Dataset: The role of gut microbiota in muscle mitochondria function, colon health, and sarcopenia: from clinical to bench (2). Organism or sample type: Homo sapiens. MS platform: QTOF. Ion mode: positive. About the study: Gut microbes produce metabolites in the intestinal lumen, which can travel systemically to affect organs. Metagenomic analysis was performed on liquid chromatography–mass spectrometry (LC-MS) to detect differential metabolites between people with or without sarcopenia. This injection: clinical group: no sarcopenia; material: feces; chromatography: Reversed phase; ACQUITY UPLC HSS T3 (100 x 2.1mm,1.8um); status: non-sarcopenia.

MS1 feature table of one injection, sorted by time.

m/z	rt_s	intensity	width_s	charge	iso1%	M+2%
410.3	498	1.5e3	4	1	31	-
339.3	498	7.7e2	4	-	-	-
929.5	498	5.6e2	3	1	73	-
436.3	499	9.5e2	3	-	-	-
424.3	499	3.9e2	2	-	-	-
490.2	499	2.9e2	3	-	-	-
419.3	500	9.3e2	2	-	-	-
563.3	500	3.2e2	5	-	-	-
487.3	500	2.9e2	3	-	-	-
355.3	501	1.2e3	3	-	-	-
461.3	501	1.2e3	3	-	-	-
549.4	501	5.1e2	4	-	-	-
529.3	501	2.8e2	3	-	-	-
547.4	502	1.6e3	6	1	31	-
476.3	502	1.3e3	3	-	-	-
477.3	502	1.2e3	4	1	28	-
850.6	502	1.1e3	2	1	60	-
501.3	502	1.0e3	9	-	-	-
897.7	502	9.9e2	2	1	78	-
545.3	502	9.0e2	5	1	34	-
828.6	502	9.0e2	3	1	63	-
449.3	502	8.1e2	5	-	-	-
591.4	502	4.0e2	3	-	-	-
563.3	502	3.4e2	2	-	-	-
499.3	502	3.1e2	5	-	-	-
573.4	502	3.0e2	4	-	-	-
374.4	502	7.7e2	9	-	-	-
479.3	502	4.5e2	23	-	-	-
346.3	503	6.7e2	3	-	-	-
437.3	503	4.2e2	5	-	-	-
251.2	504	4.2e2	6	-	-	-
525.4	504	3.0e2	6	-	-	-
468.4	504	1.6e3	3	-	-	-
281.2	504	7.9e2	37	-	-	-
351.2	504	4.0e2	6	-	-	-
297.2	505	1.5e3	54	-	-	-
517.3	505	3.4e2	3	-	-	-
507.4	505	3.2e2	6	-	-	-
328.2	506	3.2e2	3	-	-	-
320.2	506	2.5e2	4	-	-	-
517.3	507	4.0e2	4	-	-	-
311.2	507	3.9e2	32	-	-	-
337.2	507	5.7e2	11	-	-	-
335.2	507	4.6e2	53	-	-	-
391.2	507	4.4e2	7	-	-	-
529.3	508	3.5e2	3	-	-	-
291.2	508	3.3e2	22	-	-	-
385.3	508	6.5e2	4	-	-	-
459.3	508	3.2e2	17	-	-	-
319.2	509	1.3e3	81	-	-	-
356.4	509	1.3e3	6	-	-	-
424.3	509	7.2e2	3	-	-	-
263.0	509	5.6e2	50	-	-	-
473.3	509	4.4e2	9	-	-	-
446.3	509	2.8e2	2	-	-	-
392.3	510	9.8e2	4	-	-	-
415.3	510	3.9e2	2	-	-	-
81.1	510	3.2e2	7	-	-	-
247.2	510	2.8e2	4	-	-	-
441.3	510	5.0e2	23	-	-	-
466.4	510	4.4e2	6	-	-	-
414.2	510	3.9e2	2	-	-	-
400.4	511	3.8e2	3	-	-	-
437.2	511	9.2e2	3	-	-	-
298.2	511	3.9e2	25	-	-	-
140.0	512	1.5e3	47	-	-	-
415.2	512	1.3e3	3	1	29	-
517.3	512	3.8e2	21	-	-	-
159.0	512	3.0e2	31	-	-	-
515.3	512	8.3e2	14	1	37	-
143.0	512	5.5e2	51	-	-	-
475.3	512	4.1e2	21	-	-	-
499.3	512	2.9e2	6	-	-	-
257.0	513	9.5e2	29	-	-	-
457.3	513	5.1e2	21	-	-	-
157.0	513	6.5e2	44	-	-	-
555.3	514	1.5e3	3	1	26	-
181.0	514	1.2e3	46	-	-	-
314.3	514	8.1e2	35	-	-	-
351.2	514	3.6e2	25	-	-	-
228.1	514	6.1e2	52	-	-	-
328.2	514	3.1e2	9	-	-	-
101.9	515	9.7e2	35	-	-	-
325.2	515	4.0e2	3	-	-	-
347.2	515	3.3e2	2	-	-	-
463.3	516	2.9e2	3	-	-	-
339.0	516	4.1e2	14	-	-	-
333.2	517	4.4e2	67	-	-	-
475.3	517	5.5e2	11	-	-	-
425.3	518	3.4e2	8	-	-	-
229.1	518	2.8e2	6	-	-	-
245.2	518	9.3e2	3	-	-	-
445.3	519	4.0e2	2	-	-	-
309.2	519	4.2e2	8	-	-	-
374.4	520	2.4e2	5	-	-	-
444.4	521	5.0e2	18	-	-	-
476.3	521	1.6e3	3	1	29	-
251.2	521	2.5e2	3	-	-	-
124.0	522	7.6e2	53	-	-	-
368.2	523	8.4e2	3	-	-	-
367.2	523	4.8e2	2	-	-	-
570.5	524	2.5e2	4	-	-	-
105.0	524	8.9e2	52	-	-	-
473.3	524	3.9e2	4	-	-	-
502.4	526	3.3e2	8	-	-	-
207.2	526	3.1e2	4	-	-	-
165.1	526	3.0e2	3	-	-	-
600.4	526	2.8e2	13	-	-	-
411.4	527	8.1e2	4	-	-	-
475.3	527	2.6e2	2	-	-	-
158.0	528	6.8e2	53	-	-	-
425.3	528	6.2e2	17	-	-	-
316.3	528	4.9e2	5	-	-	-
459.3	528	3.4e2	8	-	-	-
501.4	529	9.5e2	16	-	-	-
332.3	529	3.9e2	40	-	-	-
343.2	530	9.7e2	4	-	-	-
332.3	530	6.7e2	5	-	-	-
81.0	530	3.6e2	31	-	-	-
371.3	531	4.3e2	2	-	-	-
298.2	531	3.3e2	7	-	-	-
463.3	532	4.2e2	13	-	-	-
229.1	532	3.5e2	8	-	-	-
353.3	532	1.3e3	3	-	-	-
279.2	532	1.2e3	70	-	-	-
337.2	534	7.6e2	37	-	-	-
354.2	535	4.6e2	4	-	-	-
304.2	535	4.1e2	2	-	-	-
397.3	536	3.1e2	4	-	-	-
515.3	536	7.5e2	3	-	-	-
570.9	538	2.5e2	3	-	-	-
495.3	538	1.8e3	3	1	31	-
480.3	539	4.1e2	3	-	-	-
423.2	539	3.8e2	2	-	-	-
207.2	540	3.4e2	9	-	-	-
321.2	540	5.1e2	51	-	-	-
477.3	540	3.3e2	4	-	-	-
229.1	540	3.3e2	12	-	-	-
349.3	540	3.3e2	2	-	-	-
393.3	541	1.7e3	4	1	22	-
353.3	541	9.2e2	4	-	-	-
499.4	541	5.2e2	5	-	-	-
389.3	541	1.4e3	7	1	22	-
349.3	542	4.8e2	3	-	-	-
407.3	542	2.9e2	3	-	-	-
438.3	542	7.0e2	4	-	-	-
452.3	543	5.3e2	14	-	-	-
611.3	543	4.9e2	3	-	-	-
311.2	543	2.8e2	2	-	-	-
409.3	544	6.4e2	4	-	-	-
457.3	544	4.2e2	33	-	-	-
415.3	544	3.0e2	2	-	-	-
293.2	545	5.0e2	53	-	-	-
405.3	545	5.1e2	3	-	-	-
618.4	545	4.9e2	2	-	-	-
89.1	546	3.0e2	3	-	-	-
505.3	547	3.4e2	9	-	-	-
334.3	548	6.0e2	3	-	-	-
277.2	548	3.0e2	3	-	-	-
295.2	549	5.2e2	13	-	-	-
445.3	549	2.9e2	3	-	-	-
517.3	549	2.9e2	3	-	-	-
431.3	549	2.5e2	5	-	-	-
373.3	550	1.4e3	3	1	31	-
487.3	550	1.0e3	4	1	37	-
159.0	550	3.5e2	15	-	-	-
499.4	551	5.4e2	7	-	-	-
425.3	551	1.6e3	9	1	37	-
163.1	551	5.3e2	79	-	-	-
415.3	552	5.6e2	3	-	-	-
610.2	552	2.7e2	6	-	-	-
165.1	553	4.3e2	9	-	-	-
320.2	553	2.5e2	2	-	-	-
358.4	554	5.0e2	5	-	-	-
464.4	554	4.4e2	9	-	-	-
229.1	554	2.3e2	2	-	-	-
461.4	555	6.0e2	6	-	-	-
383.3	555	4.9e2	2	-	-	-
441.3	555	3.2e2	5	-	-	-
529.3	556	9.7e2	5	1	33	-
397.3	556	8.3e2	3	-	-	-
505.3	556	7.5e2	5	-	-	-
362.3	556	5.1e2	2	-	-	-
573.4	556	4.6e2	6	-	-	-
545.3	556	4.0e2	3	-	-	-
521.3	556	3.5e2	3	-	-	-
499.4	556	3.2e2	4	-	-	-
575.4	557	9.6e2	5	1	35	-
501.3	557	8.5e2	5	-	-	-
477.3	557	7.2e2	4	-	-	-
359.3	557	6.7e2	4	-	-	-
549.4	557	6.4e2	4	-	-	-
322.3	557	4.8e2	3	-	-	-
517.3	557	4.5e2	5	-	-	-
577.4	557	4.3e2	3	-	-	-
519.3	557	4.0e2	4	-	-	-
351.2	557	3.4e2	5	-	-	-
531.4	557	1.4e3	4	-	-	-
455.3	557	9.9e2	3	1	35	-
547.4	557	6.1e2	5	-	-	-
557.4	557	4.3e2	4	-	-	-
449.3	557	3.9e2	2	-	-	-
527.3	557	3.4e2	4	-	-	-
499.4	558	4.2e2	3	-	-	-
475.3	558	3.9e2	5	-	-	-
526.4	558	2.7e2	12	-	-	-
610.2	558	3.9e2	9	-	-	-
461.4	558	3.1e2	3	-	-	-
387.2	560	7.7e2	3	-	-	-
409.2	560	6.8e2	3	-	-	-
529.9	560	6.3e2	77	-	-	-
281.2	560	3.8e2	4	-	-	-
396.3	561	1.4e3	6	-	-	-
427.3	561	1.3e3	4	1	24	-
405.3	561	8.9e2	3	-	-	-
422.3	562	5.6e2	2	-	-	-
532.3	562	5.1e2	9	-	-	-
94.0	563	4.0e2	91	-	-	-
497.3	564	9.3e2	4	-	-	-
395.3	564	5.0e2	5	-	-	-
491.4	564	3.2e2	6	-	-	-
618.4	564	4.6e2	2	-	-	-
281.2	565	4.3e2	7	-	-	-
159.0	565	3.3e2	16	-	-	-
229.1	565	3.7e2	18	-	-	-
105.0	567	8.5e2	24	-	-	-
570.5	567	2.5e2	7	-	-	-
353.3	567	9.9e2	3	-	-	-
375.3	567	7.7e2	3	-	-	-
335.3	567	4.3e2	3	-	-	-
205.1	568	7.8e2	81	-	-	-
80.9	568	4.1e2	21	-	-	-
439.4	569	4.5e2	4	-	-	-
335.2	569	3.3e2	17	-	-	-
445.3	570	6.7e2	26	-	-	-
228.1	570	5.6e2	25	-	-	-
444.4	570	3.2e2	3	-	-	-
425.3	571	6.4e2	4	-	-	-
355.3	571	4.2e2	2	-	-	-
501.4	571	1.1e3	6	1	29	-
395.3	571	7.2e2	4	-	-	-
130.2	572	5.0e2	218	-	-	-
412.3	572	3.7e2	2	-	-	-
441.3	572	3.9e2	12	-	-	-
108.0	573	6.4e2	25	-	-	-
497.4	574	3.4e2	2	-	-	-
338.3	574	3.1e2	4	-	-	-
301.1	574	7.6e2	5	-	-	-
296.3	575	4.3e2	2	-	-	-
422.3	575	4.8e2	8	-	-	-
149.0	576	7.4e2	5	-	-	-
441.3	576	5.0e2	4	-	-	-
281.2	576	2.5e2	4	-	-	-
335.2	577	2.8e2	6	-	-	-
279.2	577	8.0e2	11	-	-	-
395.3	578	9.4e2	4	-	-	-
455.4	578	5.8e2	3	-	-	-
363.2	578	4.8e2	2	-	-	-
499.4	578	3.5e2	12	-	-	-
159.0	578	3.0e2	6	-	-	-
277.2	578	2.6e2	2	-	-	-
309.2	579	4.5e2	4	-	-	-
610.2	579	3.7e2	17	-	-	-
482.4	580	2.9e2	4	-	-	-
427.4	581	4.4e2	3	-	-	-
459.3	581	3.0e2	3	-	-	-
463.3	582	4.3e2	28	-	-	-
517.3	582	3.5e2	3	-	-	-
501.4	582	2.9e2	4	-	-	-
483.3	583	4.2e2	16	-	-	-
505.3	583	1.6e3	7	1	30	-
511.2	583	7.8e2	3	-	-	-
575.4	583	6.5e2	10	-	-	-
532.4	583	6.3e2	4	-	-	-
631.4	583	4.0e2	2	-	-	-
555.4	583	3.0e2	7	-	-	-
941.7	584	1.3e3	3	1	61	-
530.4	584	3.2e2	5	-	-	-
979.6	584	5.9e2	2	-	-	-
534.4	585	5.2e2	2	-	-	-
341.3	585	4.9e2	3	-	-	-
616.4	585	7.3e2	4	-	-	-
617.4	585	4.7e2	4	-	-	-
599.4	585	3.5e2	2	-	-	-
324.3	586	1.6e3	4	-	-	-
364.3	586	1.3e3	3	-	-	-
639.4	586	1.3e3	3	1	43	-
415.3	586	6.0e2	2	-	-	-
515.3	586	3.0e2	2	-	-	-
562.4	586	1.3e3	3	-	-	-
549.4	586	4.9e2	8	-	-	-
366.3	586	4.7e2	4	-	-	-
547.4	586	4.6e2	8	-	-	-
495.3	586	3.6e2	3	-	-	-
603.4	586	3.2e2	8	-	-	-
521.3	586	2.9e2	2	-	-	-
429.3	587	1.4e3	3	-	-	-
529.3	587	9.8e2	17	-	-	-
521.2	587	4.0e2	3	-	-	-
481.3	587	3.8e2	7	-	-	-
557.4	587	1.1e3	8	1	34	-
577.4	587	5.2e2	17	-	-	-
421.3	588	4.0e2	2	-	-	-
573.4	588	3.6e2	6	-	-	-
487.3	588	6.1e2	6	-	-	-
428.4	589	7.1e2	14	-	-	-
163.1	589	3.5e2	3	-	-	-
457.3	589	3.5e2	4	-	-	-
105.0	589	3.2e2	2	-	-	-
570.5	589	2.7e2	5	-	-	-
455.3	589	7.1e2	4	-	-	-
463.3	589	4.9e2	16	-	-	-
405.3	589	4.7e2	6	-	-	-
457.4	589	9.6e2	3	-	-	-
405.3	589	3.1e2	2	-	-	-
349.3	590	1.5e3	7	-	-	-
517.4	590	3.4e2	5	-	-	-
461.3	590	2.8e2	3	-	-	-
427.3	590	2.8e2	3	-	-	-
345.2	590	1.3e3	4	-	-	-
477.3	590	3.5e2	10	-	-	-
427.2	591	7.4e2	5	-	-	-
323.3	591	5.3e2	2	-	-	-
645.5	591	4.3e2	2	-	-	-
459.3	591	3.6e2	8	-	-	-
526.4	591	2.9e2	9	-	-	-
265.3	591	6.2e2	2	-	-	-
459.3	591	3.3e2	12	-	-	-
441.3	591	2.9e2	4	-	-	-
491.4	592	4.8e2	21	-	-	-
223.2	592	3.6e2	7	-	-	-
295.2	592	2.8e2	7	-	-	-
513.4	592	4.3e2	7	-	-	-
461.4	592	3.2e2	3	-	-	-
425.3	592	2.3e2	2	-	-	-
592.3	593	1.3e3	4	1	53	-
228.1	593	2.7e2	2	-	-	-
297.2	593	4.7e2	16	-	-	-
445.4	593	3.6e2	12	-	-	-
427.4	594	3.7e2	3	-	-	-
603.4	594	3.1e2	4	-	-	-
530.4	594	3.1e2	4	-	-	-
519.4	594	3.0e2	7	-	-	-
533.4	594	8.7e2	4	-	-	-
467.3	594	7.6e2	3	-	-	-
517.3	594	4.8e2	11	-	-	-
507.4	594	3.4e2	10	-	-	-
457.3	595	1.8e3	3	1	29	-
501.4	595	1.1e3	4	1	34	-
457.3	595	6.6e2	3	-	-	-
417.3	595	4.9e2	5	-	-	-
558.4	595	3.1e2	5	-	-	-
555.4	595	2.8e2	6	-	-	-
559.4	596	9.7e2	5	1	36	-
456.3	596	5.1e2	2	-	-	-
455.3	597	3.1e2	4	-	-	-
87.0	598	1.5e3	37	-	-	-
553.3	598	6.8e2	3	-	-	-
319.2	598	4.6e2	15	-	-	-
427.2	599	1.4e3	3	-	-	-
390.3	599	7.0e2	3	-	-	-
611.2	599	4.1e2	9	-	-	-
412.3	599	3.9e2	2	-	-	-
229.1	599	2.8e2	5	-	-	-
688.5	599	5.2e2	6	-	-	-
644.5	600	7.4e2	7	-	-	-
105.0	600	4.5e2	25	-	-	-
159.0	600	3.3e2	16	-	-	-
461.4	600	3.3e2	3	-	-	-
207.2	600	3.0e2	7	-	-	-
612.2	600	2.9e2	4	-	-	-
310.3	601	5.3e2	5	-	-	-
205.1	601	7.9e2	32	-	-	-
163.1	601	4.1e2	28	-	-	-
645.5	601	3.4e2	4	-	-	-
295.2	601	2.9e2	4	-	-	-
228.1	602	3.8e2	8	-	-	-
601.5	602	3.7e2	6	-	-	-
605.4	603	3.5e2	6	-	-	-
441.3	603	5.1e2	3	-	-	-
616.4	603	4.7e2	2	-	-	-
419.3	603	4.5e2	2	-	-	-
600.5	604	1.2e3	7	-	-	-
557.4	605	4.8e2	7	-	-	-
791.6	605	4.4e2	3	-	-	-
343.2	605	9.8e2	4	1	28	-
561.4	605	6.5e2	6	-	-	-
513.4	605	5.1e2	10	-	-	-
281.2	606	1.2e3	4	-	-	-
299.3	606	1.1e3	4	-	-	-
519.4	606	4.5e2	20	-	-	-
556.4	606	1.6e3	7	-	-	-
455.3	606	1.0e3	6	-	-	-
344.3	607	4.9e2	4	-	-	-
702.5	607	3.3e2	3	-	-	-
94.0	607	3.5e2	15	-	-	-
305.2	608	4.2e2	28	-	-	-
463.3	608	3.4e2	12	-	-	-
473.3	608	9.8e2	11	1	30	-
517.4	608	7.4e2	6	-	-	-
